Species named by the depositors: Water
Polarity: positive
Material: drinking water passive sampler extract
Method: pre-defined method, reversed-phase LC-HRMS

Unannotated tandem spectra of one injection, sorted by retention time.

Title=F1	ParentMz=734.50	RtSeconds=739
283.0494 : 18 / 285.0463 : 26 / 336.0493 : 54 / 338.0459 : 100 / 340.0457 : 79 / 342.0411 : 34 / 389.0550 : 22 / 391.0524 : 53
393.0493 : 49 / 395.0457 : 26 / 442.0589 : 20 / 444.0541 : 50 / 446.0538 : 59 / 448.0460 : 41 / 497.0557 : 22 / 497.0620 : 23
499.0546 : 29 / 501.0512 : 23
$$$$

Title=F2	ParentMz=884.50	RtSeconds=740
444.0511 : 41 / 445.0534 : 64 / 446.0508 : 71 / 447.0463 : 44 / 471.5542 : 57 / 472.5594 : 48 / 473.5381 : 47 / 499.0577 : 45
551.0561 : 65 / 552.0565 : 98 / 553.0479 : 100 / 554.0501 : 77 / 555.0532 : 50 / 604.0593 : 40 / 605.0616 : 85 / 606.0682 : 74
607.0583 : 96 / 608.0631 : 50
$$$$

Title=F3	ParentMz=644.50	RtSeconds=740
87.0424 : 33 / 101.0579 : 64 / 117.0895 : 32 / 175.1331 : 38 / 179.0410 : 42 / 285.0417 : 35 / 287.0408 : 31 / 336.0495 : 35
337.0457 : 33 / 338.0486 : 100 / 339.0452 : 40 / 340.0433 : 68 / 340.0537 : 67 / 391.0497 : 35 / 393.0466 : 39 / 444.0572 : 35
446.0539 : 37 / 612.4606 : 35
$$$$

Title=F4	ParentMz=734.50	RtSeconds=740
283.0472 : 23 / 285.0441 : 34 / 287.0408 : 21 / 336.0495 : 63 / 338.0460 : 100 / 340.0433 : 84 / 342.0412 : 41 / 389.0523 : 23
391.0497 : 64 / 393.0466 : 61 / 395.0430 : 28 / 442.0561 : 27 / 444.0542 : 59 / 446.0509 : 58 / 448.0491 : 43 / 497.0589 : 28
499.0547 : 30 / 501.0513 : 24
$$$$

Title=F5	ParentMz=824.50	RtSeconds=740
391.0497 : 37 / 442.0561 : 26 / 444.0512 : 65 / 446.0450 : 55 / 448.0401 : 39 / 495.0515 : 25 / 497.0620 : 94 / 499.0515 : 100
501.0450 : 64 / 550.0632 : 40 / 551.0594 : 33 / 552.0566 : 55 / 554.0502 : 35 / 604.0629 : 28 / 605.0409 : 25 / 605.0617 : 39
607.0688 : 30
$$$$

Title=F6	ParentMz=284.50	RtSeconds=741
69.0686 : 5 / 75.0249 : 100 / 76.0227 : 5 / 76.0251 : 7 / 117.0681 : 11 / 117.0727 : 13 / 149.0209 : 27 / 201.0354 : 5
201.0454 : 12 / 242.2198 : 5 / 242.2264 : 10 / 242.2308 : 8 / 256.2565 : 22 / 256.2610 : 19 / 256.2655 : 15 / 279.0838 : 8
279.0909 : 9 / 279.1027 : 8
$$$$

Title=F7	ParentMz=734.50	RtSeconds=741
285.0440 : 30 / 287.0432 : 21 / 336.0519 : 57 / 338.0459 : 100 / 340.0432 : 85 / 342.0437 : 38 / 389.0522 : 24 / 391.0524 : 58
393.0465 : 52 / 395.0485 : 25 / 442.0560 : 21 / 444.0541 : 54 / 446.0508 : 55 / 448.0460 : 36 / 448.0520 : 34 / 497.0588 : 23
499.0546 : 28 / 501.0512 : 22
$$$$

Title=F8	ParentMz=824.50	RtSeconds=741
338.0511 : 51 / 340.0536 : 34 / 391.0412 : 35 / 391.0496 : 48 / 393.0521 : 40 / 442.0530 : 32 / 444.0571 : 95 / 446.0508 : 100
448.0400 : 52 / 448.0639 : 32 / 497.0651 : 82 / 499.0546 : 87 / 501.0544 : 57 / 503.0423 : 32 / 550.0598 : 55 / 551.0593 : 48
552.0499 : 48 / 605.0685 : 42
$$$$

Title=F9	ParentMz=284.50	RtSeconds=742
75.0250 : 100 / 76.0265 : 5 / 81.0688 : 4 / 117.0698 : 9 / 117.0729 : 11 / 117.0759 : 6 / 149.0193 : 17 / 149.0245 : 14
201.0416 : 7 / 201.0456 : 6 / 201.0516 : 5 / 242.2244 : 4 / 242.2310 : 5 / 256.2611 : 17 / 256.2657 : 11 / 279.0863 : 5
279.0934 : 7 / 279.1005 : 6
$$$$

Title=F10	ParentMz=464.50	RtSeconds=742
71.0855 : 16 / 85.1005 : 19 / 89.0609 : 17 / 95.0844 : 14 / 133.0111 : 15 / 149.0262 : 21 / 149.0434 : 100 / 150.0439 : 22
177.0405 : 20 / 179.0355 : 19 / 239.1477 : 17 / 285.0465 : 13 / 286.2122 : 18 / 313.2732 : 14 / 327.2364 : 14 / 327.2568 : 13
328.2629 : 35 / 444.3336 : 16
$$$$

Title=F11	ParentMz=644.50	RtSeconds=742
101.0566 : 15 / 177.0386 : 16 / 179.0355 : 16 / 283.2633 : 100 / 283.2799 : 17 / 284.2589 : 17 / 285.0489 : 18 / 287.0433 : 17
336.0547 : 14 / 338.0486 : 32 / 339.0530 : 16 / 340.0485 : 33 / 391.0497 : 14 / 393.0550 : 16 / 626.4890 : 13 / 640.5764 : 27
640.5943 : 28 / 641.5729 : 16
$$$$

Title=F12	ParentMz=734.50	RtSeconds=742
283.0473 : 21 / 285.0442 : 26 / 287.0433 : 22 / 336.0521 : 65 / 338.0461 : 100 / 340.0433 : 82 / 342.0439 : 39 / 391.0525 : 57
393.0466 : 58 / 395.0458 : 26 / 395.0514 : 21 / 442.0561 : 21 / 444.0542 : 56 / 446.0509 : 60 / 448.0491 : 41 / 497.0557 : 25
499.0546 : 29 / 501.0512 : 24
$$$$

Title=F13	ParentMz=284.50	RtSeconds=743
75.0225 : 100 / 76.0227 : 15 / 76.0276 : 9 / 95.0843 : 5 / 117.0697 : 19 / 117.0728 : 19 / 149.0176 : 20 / 149.0227 : 24
201.0357 : 9 / 201.0397 : 11 / 201.0437 : 11 / 201.0477 : 11 / 242.2223 : 5 / 242.2289 : 6 / 256.2568 : 7 / 279.0842 : 12
279.0912 : 13 / 279.1007 : 7
$$$$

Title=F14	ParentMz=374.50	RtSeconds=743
67.0532 : 50 / 69.0663 : 62 / 69.0686 : 67 / 81.0674 : 94 / 81.0700 : 92 / 83.0826 : 67 / 83.0852 : 54 / 95.0801 : 60
95.0829 : 100 / 109.0986 : 60 / 109.1015 : 54 / 149.0176 : 48 / 149.0227 : 66 / 149.0262 : 51 / 338.3343 : 60 / 338.3395 : 64
338.3447 : 75 / 340.3559 : 83
$$$$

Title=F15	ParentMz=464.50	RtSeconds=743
85.0978 : 14 / 89.0568 : 24 / 133.0127 : 27 / 133.0842 : 14 / 149.0262 : 15 / 149.0434 : 100 / 150.0404 : 14 / 177.0442 : 32
179.0374 : 24 / 239.1500 : 14 / 285.0420 : 14 / 286.2149 : 17 / 286.2244 : 19 / 287.0435 : 15 / 313.2709 : 15 / 328.2735 : 28
340.0410 : 14 / 444.3253 : 17
$$$$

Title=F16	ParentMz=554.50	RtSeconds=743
73.0623 : 50 / 73.0648 : 31 / 89.0555 : 15 / 89.0581 : 17 / 133.0794 : 14 / 133.0842 : 20 / 133.0891 : 14 / 145.1142 : 21
145.1209 : 33 / 145.1243 : 31 / 145.1294 : 11 / 177.1080 : 10 / 283.2587 : 100 / 283.2658 : 88 / 283.2777 : 24 / 284.2567 : 15
284.2662 : 17 / 524.4109 : 11
$$$$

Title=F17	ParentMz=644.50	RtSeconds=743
101.0551 : 14 / 117.0941 : 6 / 133.0810 : 8 / 283.2611 : 100 / 284.2638 : 19 / 309.2768 : 48 / 310.2847 : 12 / 311.2794 : 10
311.2893 : 14 / 338.0464 : 11 / 339.0430 : 7 / 340.0410 : 12 / 391.0446 : 7 / 609.2750 : 8 / 640.5881 : 41 / 641.5703 : 19
641.5881 : 21 / 642.6104 : 9
$$$$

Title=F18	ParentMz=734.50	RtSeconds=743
283.0451 : 20 / 285.0444 : 30 / 336.0498 : 62 / 338.0464 : 100 / 340.0436 : 82 / 342.0390 : 36 / 389.0528 : 22 / 389.0583 : 23
391.0501 : 58 / 393.0471 : 58 / 395.0435 : 29 / 442.0596 : 22 / 444.0547 : 51 / 446.0514 : 59 / 448.0496 : 39 / 497.0595 : 23
499.0553 : 29 / 501.0519 : 22
$$$$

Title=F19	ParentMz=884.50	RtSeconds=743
445.0540 : 41 / 446.0485 : 47 / 447.0559 : 35 / 471.5549 : 33 / 472.5570 : 42 / 473.5511 : 35 / 499.0522 : 36 / 551.0635 : 75
552.0639 : 96 / 553.0553 : 100 / 554.0543 : 80 / 555.0507 : 42 / 579.5577 : 33 / 580.5532 : 35 / 605.0625 : 55 / 606.0657 : 75
607.0662 : 49 / 608.0570 : 42
$$$$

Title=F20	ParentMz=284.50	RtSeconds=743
75.0237 : 100 / 76.0228 : 6 / 76.0252 : 7 / 95.0815 : 6 / 117.0651 : 16 / 117.0712 : 38 / 149.0175 : 28 / 149.0227 : 31
149.0296 : 15 / 150.0231 : 6 / 162.8983 : 7 / 162.9037 : 7 / 201.0395 : 11 / 201.0435 : 12 / 201.0475 : 11 / 279.0792 : 7
279.0887 : 18 / 279.1004 : 13
$$$$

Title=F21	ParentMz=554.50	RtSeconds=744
73.0636 : 36 / 89.0568 : 27 / 133.0858 : 19 / 145.1209 : 26 / 177.0404 : 26 / 177.1080 : 13 / 179.0429 : 30 / 281.0479 : 13
283.0520 : 14 / 283.2632 : 100 / 284.2588 : 19 / 285.0394 : 24 / 287.0457 : 14 / 309.2715 : 26 / 309.2839 : 19 / 338.0486 : 33
340.0433 : 19 / 391.0553 : 18
$$$$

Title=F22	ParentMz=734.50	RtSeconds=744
283.0449 : 19 / 283.0496 : 20 / 285.0441 : 32 / 287.0432 : 19 / 336.0521 : 59 / 338.0461 : 100 / 340.0433 : 87 / 342.0386 : 35
342.0439 : 37 / 389.0523 : 18 / 391.0497 : 48 / 393.0494 : 45 / 395.0458 : 25 / 444.0542 : 38 / 446.0509 : 43 / 448.0491 : 30
499.0515 : 20 / 499.0578 : 20
$$$$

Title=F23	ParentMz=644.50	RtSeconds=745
101.0551 : 30 / 177.0442 : 14 / 179.0373 : 17 / 283.0426 : 14 / 283.2610 : 61 / 285.0466 : 21 / 309.2791 : 100 / 310.2771 : 24
336.0548 : 15 / 338.0462 : 44 / 339.0454 : 19 / 340.0434 : 29 / 393.0412 : 21 / 393.0524 : 14 / 444.0515 : 14 / 446.0452 : 16
640.5876 : 36 / 641.5912 : 16
$$$$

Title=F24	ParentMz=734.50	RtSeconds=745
285.0442 : 28 / 287.0410 : 19 / 336.0496 : 61 / 338.0462 : 100 / 340.0434 : 86 / 342.0414 : 35 / 389.0553 : 25 / 391.0499 : 59
393.0496 : 59 / 395.0460 : 27 / 442.0533 : 20 / 442.0592 : 19 / 444.0544 : 61 / 446.0511 : 59 / 448.0463 : 40 / 497.0560 : 24
499.0549 : 29 / 501.0484 : 23
$$$$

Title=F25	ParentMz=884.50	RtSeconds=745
445.0567 : 36 / 446.0541 : 40 / 447.0497 : 35 / 471.5546 : 40 / 472.5536 : 52 / 473.5538 : 46 / 499.0518 : 37 / 500.0512 : 31
550.0569 : 35 / 551.0565 : 68 / 552.0569 : 87 / 553.0615 : 100 / 554.0538 : 77 / 555.0536 : 45 / 605.0620 : 46 / 606.0582 : 50
607.0587 : 47 / 608.0496 : 37
$$$$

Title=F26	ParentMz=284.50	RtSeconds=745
75.0253 : 100 / 76.0255 : 5 / 117.0701 : 12 / 149.0179 : 17 / 149.0214 : 16 / 149.0248 : 18 / 201.0440 : 13 / 201.0500 : 11
201.0540 : 4 / 242.2182 : 5 / 242.2248 : 5 / 242.2314 : 6 / 270.2738 : 17 / 270.2784 : 17 / 270.2831 : 14 / 271.2765 : 6
279.0868 : 9 / 279.0985 : 7
$$$$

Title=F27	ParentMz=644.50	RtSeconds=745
101.0583 : 40 / 117.0884 : 14 / 133.0862 : 14 / 179.0434 : 14 / 283.2589 : 50 / 283.2684 : 37 / 285.0398 : 18 / 287.0414 : 14
309.2794 : 100 / 310.2700 : 20 / 310.2799 : 30 / 338.0491 : 34 / 339.0405 : 19 / 340.0464 : 40 / 608.4637 : 15 / 640.5699 : 28
640.5842 : 39 / 640.6092 : 20
$$$$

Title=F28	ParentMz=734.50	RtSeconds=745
285.0446 : 33 / 287.0414 : 21 / 336.0474 : 58 / 336.0526 : 60 / 338.0465 : 100 / 340.0438 : 84 / 342.0417 : 36 / 391.0502 : 56
393.0443 : 56 / 393.0499 : 51 / 395.0435 : 23 / 444.0517 : 54 / 446.0454 : 55 / 446.0514 : 60 / 448.0466 : 40 / 497.0563 : 28
499.0520 : 32 / 501.0518 : 26
$$$$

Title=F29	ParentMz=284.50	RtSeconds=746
69.0674 : 3 / 75.0237 : 100 / 76.0227 : 7 / 81.0687 : 3 / 87.0397 : 3 / 89.0555 : 4 / 91.0499 : 3 / 95.0815 : 3
117.0713 : 19 / 117.0789 : 5 / 118.0715 : 4 / 149.0228 : 20 / 162.9003 : 3 / 201.0478 : 9 / 242.2203 : 5 / 270.2737 : 10
279.0891 : 8 / 280.0891 : 3
$$$$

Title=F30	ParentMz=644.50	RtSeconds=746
87.0410 : 10 / 89.0555 : 10 / 101.0551 : 30 / 117.0896 : 10 / 133.0794 : 11 / 179.0356 : 11 / 283.2637 : 34 / 285.0422 : 18
309.2770 : 100 / 310.2825 : 25 / 338.0493 : 23 / 340.0362 : 14 / 340.0466 : 25 / 355.0688 : 13 / 393.0502 : 12 / 608.4543 : 11
609.2792 : 11 / 640.5889 : 21
$$$$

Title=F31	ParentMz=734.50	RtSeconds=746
283.0477 : 24 / 285.0446 : 36 / 287.0438 : 24 / 336.0501 : 68 / 338.0467 : 100 / 340.0439 : 87 / 342.0419 : 44 / 389.0559 : 23
391.0477 : 57 / 393.0475 : 60 / 395.0438 : 31 / 442.0571 : 20 / 444.0522 : 52 / 446.0519 : 56 / 448.0471 : 41 / 497.0569 : 24
499.0527 : 28 / 501.0525 : 23
$$$$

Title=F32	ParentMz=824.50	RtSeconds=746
336.0527 : 36 / 338.0493 : 74 / 340.0492 : 47 / 389.0559 : 33 / 391.0505 : 72 / 393.0502 : 59 / 395.0438 : 35 / 444.0522 : 100
446.0459 : 95 / 448.0531 : 47 / 450.0468 : 28 / 497.0601 : 61 / 499.0590 : 73 / 501.0493 : 56 / 550.0547 : 35 / 551.0575 : 35
552.0579 : 47
$$$$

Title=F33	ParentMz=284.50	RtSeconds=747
69.0663 : 4 / 71.0842 : 4 / 75.0237 : 100 / 76.0240 : 6 / 117.0698 : 19 / 117.0728 : 21 / 149.0211 : 23 / 149.0280 : 9
162.8985 : 5 / 162.9039 : 6 / 201.0419 : 12 / 201.0499 : 12 / 242.2292 : 8 / 242.2358 : 5 / 279.0821 : 5 / 279.0892 : 10
279.0963 : 7 / 279.1010 : 8
$$$$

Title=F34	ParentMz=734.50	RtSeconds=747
283.0454 : 25 / 285.0447 : 42 / 287.0415 : 25 / 336.0502 : 67 / 338.0468 : 100 / 340.0441 : 89 / 342.0446 : 44 / 389.0561 : 23
391.0507 : 62 / 393.0448 : 54 / 393.0504 : 55 / 395.0384 : 22 / 395.0440 : 28 / 444.0524 : 54 / 446.0490 : 56 / 448.0502 : 40
497.0571 : 22 / 499.0497 : 27
$$$$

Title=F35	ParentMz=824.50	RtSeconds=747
336.0451 : 31 / 338.0468 : 51 / 340.0441 : 41 / 391.0534 : 66 / 393.0448 : 55 / 395.0384 : 33 / 442.0602 : 48 / 444.0553 : 100
446.0490 : 85 / 448.0502 : 55 / 497.0508 : 51 / 499.0497 : 78 / 501.0495 : 51 / 550.0648 : 36 / 551.0676 : 35 / 552.0581 : 59
605.0565 : 31
$$$$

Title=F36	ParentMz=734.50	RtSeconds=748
283.0481 : 24 / 285.0426 : 31 / 285.0474 : 29 / 287.0418 : 23 / 336.0506 : 60 / 338.0471 : 100 / 340.0444 : 84 / 342.0398 : 37
342.0450 : 36 / 389.0537 : 21 / 391.0511 : 53 / 393.0452 : 51 / 393.0508 : 51 / 395.0444 : 24 / 444.0558 : 46 / 446.0555 : 49
448.0537 : 31 / 499.0597 : 22
$$$$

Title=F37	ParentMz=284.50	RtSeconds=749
75.0238 : 100 / 76.0240 : 8 / 81.0663 : 3 / 83.0827 : 3 / 87.0411 : 6 / 87.0464 : 4 / 89.0569 : 4 / 95.0857 : 4
117.0698 : 17 / 149.0211 : 25 / 150.0249 : 3 / 162.9003 : 4 / 164.8957 : 3 / 173.0544 : 3 / 201.0437 : 14 / 202.0430 : 3
242.2312 : 8 / 279.0913 : 9
$$$$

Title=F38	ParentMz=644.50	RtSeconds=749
73.0468 : 21 / 223.0636 : 43 / 266.9954 : 35 / 281.0505 : 30 / 285.0373 : 18 / 285.0468 : 17 / 338.0438 : 33 / 339.0456 : 24
340.0515 : 36 / 341.0197 : 21 / 342.0155 : 18 / 355.0659 : 100 / 356.0686 : 30 / 357.0727 : 27 / 371.0999 : 73 / 372.1059 : 33
373.0943 : 19 / 393.0470 : 20
$$$$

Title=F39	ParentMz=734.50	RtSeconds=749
283.0475 : 25 / 285.0420 : 28 / 287.0412 : 22 / 336.0498 : 64 / 338.0464 : 100 / 340.0437 : 83 / 342.0416 : 43 / 389.0555 : 24
391.0501 : 59 / 393.0470 : 53 / 395.0462 : 27 / 442.0595 : 23 / 444.0517 : 53 / 446.0514 : 60 / 448.0466 : 37 / 497.0563 : 24
499.0552 : 29 / 501.0518 : 22
$$$$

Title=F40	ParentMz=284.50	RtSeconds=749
71.0830 : 5 / 75.0225 : 100 / 76.0228 : 5 / 117.0714 : 25 / 149.0194 : 24 / 149.0229 : 26 / 162.9021 : 5 / 162.9039 : 5
201.0398 : 8 / 201.0458 : 10 / 201.0538 : 5 / 242.2204 : 5 / 242.2269 : 7 / 242.2335 : 5 / 279.0821 : 9 / 279.0868 : 9
279.0939 : 12 / 279.1009 : 9
$$$$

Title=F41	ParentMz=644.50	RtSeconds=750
101.0580 : 35 / 179.0394 : 24 / 223.0617 : 46 / 266.9979 : 29 / 281.0484 : 29 / 285.0446 : 44 / 287.0462 : 24 / 338.0493 : 58
339.0511 : 27 / 340.0440 : 44 / 341.0123 : 33 / 355.0715 : 100 / 356.0663 : 37 / 371.1084 : 60 / 372.0954 : 34 / 391.0561 : 29
393.0446 : 29 / 446.0548 : 22
$$$$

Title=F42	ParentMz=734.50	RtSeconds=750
283.0478 : 22 / 285.0446 : 31 / 287.0414 : 23 / 336.0501 : 60 / 338.0467 : 100 / 340.0440 : 89 / 342.0445 : 42 / 389.0559 : 21
391.0505 : 59 / 393.0502 : 53 / 395.0438 : 26 / 442.0600 : 22 / 444.0552 : 58 / 446.0489 : 56 / 448.0500 : 37 / 497.0600 : 25
499.0526 : 30 / 501.0524 : 27
$$$$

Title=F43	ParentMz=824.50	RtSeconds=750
391.0477 : 40 / 393.0475 : 35 / 442.0600 : 28 / 444.0581 : 94 / 445.0604 : 33 / 446.0489 : 78 / 448.0441 : 54 / 495.0620 : 36
497.0632 : 92 / 499.0558 : 100 / 501.0493 : 70 / 503.0467 : 38 / 550.0645 : 47 / 551.0673 : 49 / 552.0545 : 48 / 554.0448 : 36
605.0527 : 32 / 607.0598 : 34
$$$$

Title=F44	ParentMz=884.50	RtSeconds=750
444.0552 : 36 / 445.0574 : 56 / 446.0548 : 59 / 447.0594 : 37 / 471.5584 : 41 / 472.5544 : 41 / 473.5607 : 33 / 499.0464 : 44
550.0612 : 37 / 551.0640 : 57 / 552.0579 : 100 / 553.0592 : 93 / 554.0547 : 70 / 555.0513 : 58 / 605.0666 : 49 / 606.0662 : 48
607.0667 : 61 / 608.0611 : 36
$$$$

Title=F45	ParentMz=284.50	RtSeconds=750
75.0236 : 100 / 76.0238 : 6 / 117.0696 : 15 / 117.0726 : 18 / 117.0787 : 6 / 149.0208 : 20 / 162.9018 : 6 / 201.0415 : 8
201.0455 : 8 / 201.0495 : 7 / 242.2156 : 5 / 242.2243 : 16 / 242.2309 : 7 / 242.2353 : 7 / 279.0793 : 7 / 279.0840 : 8
279.0887 : 9 / 279.0981 : 11
$$$$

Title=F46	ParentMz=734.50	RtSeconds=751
283.0473 : 20 / 285.0442 : 28 / 287.0433 : 22 / 336.0522 : 54 / 338.0462 : 100 / 340.0435 : 84 / 342.0414 : 30 / 391.0528 : 45
393.0497 : 46 / 395.0433 : 21 / 395.0489 : 20 / 442.0564 : 21 / 444.0546 : 56 / 446.0513 : 60 / 448.0495 : 36 / 497.0562 : 28
499.0520 : 35 / 501.0518 : 30
$$$$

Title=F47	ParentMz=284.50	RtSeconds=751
75.0236 : 100 / 76.0227 : 6 / 95.0828 : 6 / 95.0856 : 6 / 117.0681 : 18 / 117.0712 : 18 / 117.0742 : 16 / 117.0773 : 8
149.0191 : 44 / 149.0226 : 45 / 149.0260 : 35 / 201.0415 : 11 / 201.0475 : 13 / 242.2243 : 7 / 242.2353 : 6 / 279.0792 : 6
279.0862 : 13 / 279.0933 : 18
$$$$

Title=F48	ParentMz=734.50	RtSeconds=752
285.0417 : 27 / 285.0464 : 27 / 336.0520 : 55 / 338.0460 : 100 / 340.0459 : 78 / 342.0386 : 34 / 391.0469 : 44 / 391.0553 : 38
393.0466 : 42 / 393.0522 : 43 / 444.0513 : 41 / 444.0572 : 45 / 446.0479 : 50 / 446.0539 : 45 / 448.0402 : 26 / 448.0491 : 29
497.0621 : 22 / 499.0516 : 24
$$$$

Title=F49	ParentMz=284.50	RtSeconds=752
67.0519 : 6 / 75.0236 : 100 / 76.0226 : 6 / 76.0238 : 6 / 81.0673 : 7 / 95.0828 : 7 / 117.0665 : 10 / 117.0711 : 17
117.0742 : 14 / 117.0772 : 7 / 149.0226 : 49 / 150.0247 : 7 / 201.0435 : 18 / 201.0475 : 14 / 201.0515 : 11 / 242.2288 : 9
279.0887 : 15 / 279.0982 : 11
$$$$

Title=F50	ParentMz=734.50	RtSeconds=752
285.0443 : 27 / 336.0523 : 53 / 338.0463 : 100 / 340.0435 : 79 / 342.0415 : 33 / 389.0582 : 23 / 391.0500 : 56 / 391.0556 : 44
393.0470 : 53 / 395.0406 : 25 / 444.0547 : 55 / 446.0484 : 57 / 448.0495 : 39 / 497.0532 : 23 / 497.0595 : 24 / 499.0490 : 28
499.0552 : 29 / 501.0518 : 26
$$$$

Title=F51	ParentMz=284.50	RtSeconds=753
69.0661 : 6 / 69.0684 : 10 / 75.0235 : 100 / 76.0262 : 6 / 109.0984 : 9 / 117.0695 : 15 / 117.0756 : 11 / 149.0190 : 49
149.0225 : 56 / 201.0374 : 12 / 201.0454 : 20 / 201.0514 : 10 / 242.2243 : 8 / 242.2309 : 8 / 279.0863 : 18 / 279.0910 : 21
279.0981 : 14 / 279.1051 : 9
$$$$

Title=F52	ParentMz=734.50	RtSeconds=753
285.0441 : 29 / 287.0409 : 22 / 336.0521 : 56 / 338.0461 : 100 / 340.0434 : 85 / 342.0413 : 37 / 389.0525 : 22 / 391.0527 : 53
393.0468 : 48 / 395.0460 : 22 / 444.0515 : 47 / 446.0512 : 50 / 448.0464 : 34 / 448.0523 : 33 / 497.0562 : 20 / 499.0519 : 24
499.0582 : 22 / 501.0517 : 22
$$$$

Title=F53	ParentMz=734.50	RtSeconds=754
283.0471 : 19 / 285.0441 : 32 / 287.0384 : 18 / 336.0494 : 55 / 338.0460 : 100 / 340.0432 : 79 / 342.0412 : 40 / 389.0551 : 21
391.0497 : 49 / 393.0493 : 49 / 395.0457 : 25 / 442.0530 : 16 / 442.0590 : 19 / 444.0512 : 44 / 446.0508 : 48 / 448.0461 : 36
497.0589 : 16 / 499.0546 : 24
$$$$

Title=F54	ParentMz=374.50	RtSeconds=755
67.0520 : 15 / 69.0674 : 66 / 71.0830 : 30 / 81.0674 : 33 / 83.0826 : 73 / 95.0829 : 38 / 97.0974 : 48 / 100.0734 : 18
109.0986 : 22 / 114.0884 : 17 / 121.0993 : 23 / 135.1145 : 34 / 149.1294 : 22 / 303.3026 : 48 / 321.3131 : 55 / 322.3177 : 20
338.3366 : 100 / 339.3414 : 41
$$$$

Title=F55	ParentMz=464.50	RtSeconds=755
83.0839 : 5 / 95.0815 : 5 / 111.1144 : 5 / 121.0993 : 4 / 303.2977 : 5 / 303.3026 : 7 / 303.3075 : 6 / 321.2954 : 5
321.3080 : 11 / 321.3156 : 13 / 322.3126 : 5 / 338.3158 : 4 / 338.3366 : 100 / 339.3232 : 5 / 339.3336 : 19 / 339.3440 : 22
384.3426 : 5 / 453.7850 : 5
$$$$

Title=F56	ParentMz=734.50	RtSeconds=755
285.0441 : 32 / 336.0495 : 56 / 338.0461 : 100 / 340.0433 : 91 / 342.0413 : 37 / 391.0526 : 61 / 391.0609 : 31 / 393.0467 : 56
395.0459 : 30 / 442.0532 : 25 / 442.0591 : 24 / 444.0543 : 73 / 446.0510 : 75 / 448.0462 : 49 / 448.0522 : 42 / 497.0590 : 35
499.0516 : 38 / 501.0514 : 36
$$$$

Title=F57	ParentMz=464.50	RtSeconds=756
177.0387 : 8 / 177.0425 : 11 / 179.0356 : 9 / 179.0431 : 7 / 303.3103 : 7 / 318.7800 : 6 / 318.7875 : 7 / 318.7976 : 8
321.3059 : 13 / 321.3110 : 11 / 321.3160 : 12 / 321.3211 : 6 / 338.3137 : 6 / 338.3396 : 100 / 339.3340 : 18 / 339.3444 : 20
339.3496 : 18 / 384.3458 : 7
$$$$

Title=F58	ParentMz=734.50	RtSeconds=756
283.0452 : 27 / 285.0421 : 36 / 287.0412 : 27 / 336.0525 : 55 / 338.0491 : 100 / 340.0411 : 86 / 342.0417 : 37 / 391.0502 : 47
391.0558 : 40 / 393.0499 : 45 / 395.0435 : 20 / 444.0548 : 54 / 446.0485 : 61 / 448.0437 : 38 / 497.0565 : 27 / 499.0491 : 31
499.0554 : 34 / 501.0520 : 26
$$$$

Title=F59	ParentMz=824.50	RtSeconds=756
336.0499 : 30 / 338.0439 : 55 / 340.0437 : 56 / 391.0530 : 59 / 393.0416 : 39 / 442.0596 : 47 / 444.0459 : 82 / 445.0571 : 31
446.0456 : 100 / 448.0407 : 58 / 497.0565 : 71 / 497.0722 : 44 / 499.0522 : 65 / 501.0488 : 54 / 503.0399 : 27 / 550.0640 : 31
551.0536 : 39 / 552.0574 : 33
$$$$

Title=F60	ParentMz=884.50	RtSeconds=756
444.0489 : 36 / 445.0541 : 48 / 446.0456 : 49 / 447.0441 : 40 / 471.5519 : 47 / 472.5540 : 52 / 473.5511 : 47 / 498.0538 : 36
499.0554 : 41 / 551.0536 : 68 / 552.0607 : 96 / 553.0521 : 100 / 554.0609 : 73 / 555.0574 : 47 / 605.0626 : 48 / 606.0587 : 64
607.0557 : 50 / 608.0536 : 41
$$$$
